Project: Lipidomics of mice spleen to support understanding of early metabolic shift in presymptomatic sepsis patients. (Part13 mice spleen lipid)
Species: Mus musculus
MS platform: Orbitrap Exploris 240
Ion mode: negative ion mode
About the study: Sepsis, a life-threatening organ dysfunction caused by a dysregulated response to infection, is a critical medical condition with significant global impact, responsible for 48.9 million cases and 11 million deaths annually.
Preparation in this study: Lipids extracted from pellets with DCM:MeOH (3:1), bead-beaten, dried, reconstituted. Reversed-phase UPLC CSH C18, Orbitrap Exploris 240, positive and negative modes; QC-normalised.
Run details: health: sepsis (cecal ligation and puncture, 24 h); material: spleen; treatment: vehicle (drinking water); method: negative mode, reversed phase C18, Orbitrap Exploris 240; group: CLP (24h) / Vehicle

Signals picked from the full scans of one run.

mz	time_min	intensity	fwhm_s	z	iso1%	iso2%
595.101	10.60	3.4e5	8	1	48	37
1129.111	10.60	2.5e5	21	-	-	-
1140.083	10.60	2.1e5	20	1	87	-
840.612	10.64	2.4e5	12	1	61	-
860.541	10.64	1.7e5	8	1	52	-
922.513	10.65	1.3e5	9	-	-	-
1128.113	10.66	1.4e5	5	-	-	-
1127.110	10.66	1.1e5	5	-	-	-
875.144	10.67	1.4e5	12	1	75	-
893.155	10.69	3.2e5	12	1	78	67
965.195	10.70	2.9e5	13	1	92	97
584.526	10.70	1.4e5	11	1	38	-
1138.064	10.75	1.5e5	9	1	74	-
832.567	10.87	1.2e5	13	1	59	-
867.630	10.87	1.0e5	13	-	-	-
818.592	10.89	1.4e5	19	-	-	-
988.046	10.89	1.1e5	10	1	67	55
986.048	10.89	1.0e5	9	1	71	-
977.152	10.90	1.3e5	10	1	74	64
744.139	10.92	1.6e5	10	1	70	30
866.627	10.92	1.5e5	13	-	-	-
878.514	10.92	1.0e5	11	-	-	-
261.892	10.93	2.6e5	151	-	-	-
743.139	10.93	1.9e5	11	-	-	-
352.853	10.93	1.0e5	3	-	-	-
810.527	10.95	3.1e5	11	1	47	14
872.497	10.95	2.2e5	11	1	46	18
940.484	10.95	1.2e5	11	-	-	-
219.845	10.96	8.2e5	152	-	-	-
856.606	10.96	4.6e5	13	1	49	-
308.908	10.97	1.3e5	52	-	-	-
252.997	10.97	1.1e5	49	-	-	-
769.558	10.97	1.0e5	13	1	29	-
493.242	10.98	3.5e5	30	1	29	-
299.002	10.98	3.0e5	154	-	-	-
953.121	10.98	1.9e5	11	1	79	81
1071.167	10.99	2.4e5	10	-	-	-
818.531	11.01	3.6e5	11	1	45	14
880.501	11.01	2.1e5	12	1	47	15
346.018	11.01	1.6e5	36	1	18	-
948.488	11.01	1.3e5	11	1	59	-
502.138	11.03	3.1e5	27	-	-	-
1072.167	11.03	2.4e5	10	1	98	67
257.819	11.03	2.4e5	151	-	-	-
229.874	11.03	1.8e5	149	-	-	-
263.889	11.03	1.7e5	151	-	-	-
271.921	11.03	1.2e5	30	-	-	-
886.519	11.03	1.0e5	11	1	56	44
221.842	11.04	5.4e5	152	-	-	-
221.025	11.04	4.1e5	47	-	-	-
842.529	11.04	2.2e5	11	1	48	-
904.502	11.04	1.5e5	11	1	62	-
492.109	11.05	2.2e5	33	1	28	102
504.135	11.05	2.0e5	28	1	26	-
512.166	11.05	1.4e5	25	-	-	-
716.327	11.05	1.2e5	7	-	-	-
223.839	11.05	1.2e5	153	-	-	-
972.490	11.06	1.1e5	12	1	58	-
859.586	11.07	1.1e5	14	-	-	-
1140.155	11.08	1.4e5	21	-	-	-
207.976	11.08	1.2e5	37	-	-	-
910.518	11.08	1.0e5	11	-	-	-
920.554	11.10	1.2e5	15	1	49	-
204.974	11.10	1.1e5	128	-	-	-
858.581	11.14	2.3e5	14	-	-	-
1139.154	11.14	1.4e5	21	-	-	-
780.564	11.14	1.0e5	13	1	54	45
664.309	11.16	1.8e5	10	1	33	-
1141.154	11.16	1.4e5	21	-	-	-
1025.162	11.17	5.6e5	19	1	97	90
1198.029	11.18	1.2e5	11	1	86	65
882.622	11.27	1.1e5	19	-	-	-
1071.169	11.32	1.0e5	12	-	-	-
776.557	11.33	5.7e5	29	1	52	-
976.019	11.37	1.4e5	11	-	-	-
988.046	11.42	8.4e5	10	1	67	55
986.048	11.42	6.6e5	10	1	80	-
743.139	11.42	5.0e5	11	1	71	59
996.077	11.42	4.0e5	11	1	81	96
977.152	11.43	5.4e5	11	1	84	75
978.018	11.43	2.2e5	10	1	66	75
949.157	11.43	1.2e5	11	-	-	-
977.020	11.43	1.1e5	11	-	-	-
840.612	11.54	3.3e5	14	1	51	-
752.559	11.55	3.1e5	13	1	48	14
816.612	11.55	1.5e5	17	1	50	15
249.978	11.63	8.1e5	3	-	-	-
235.926	11.63	7.3e5	3	-	-	-
239.949	11.63	5.3e5	3	-	-	-
225.897	11.63	4.6e5	3	-	-	-
352.853	11.63	4.5e5	3	-	-	-
303.939	11.63	1.9e5	150	-	-	-
313.968	11.63	1.6e5	6	-	-	-
241.946	11.63	1.6e5	3	-	-	-
227.894	11.63	1.4e5	3	-	-	-
205.988	11.63	1.3e5	3	-	-	-
361.889	11.63	1.1e5	3	-	-	-
252.927	11.63	1.1e5	5	-	-	-
420.841	11.63	1.1e5	3	-	-	-
307.936	11.63	1.0e5	3	-	-	-
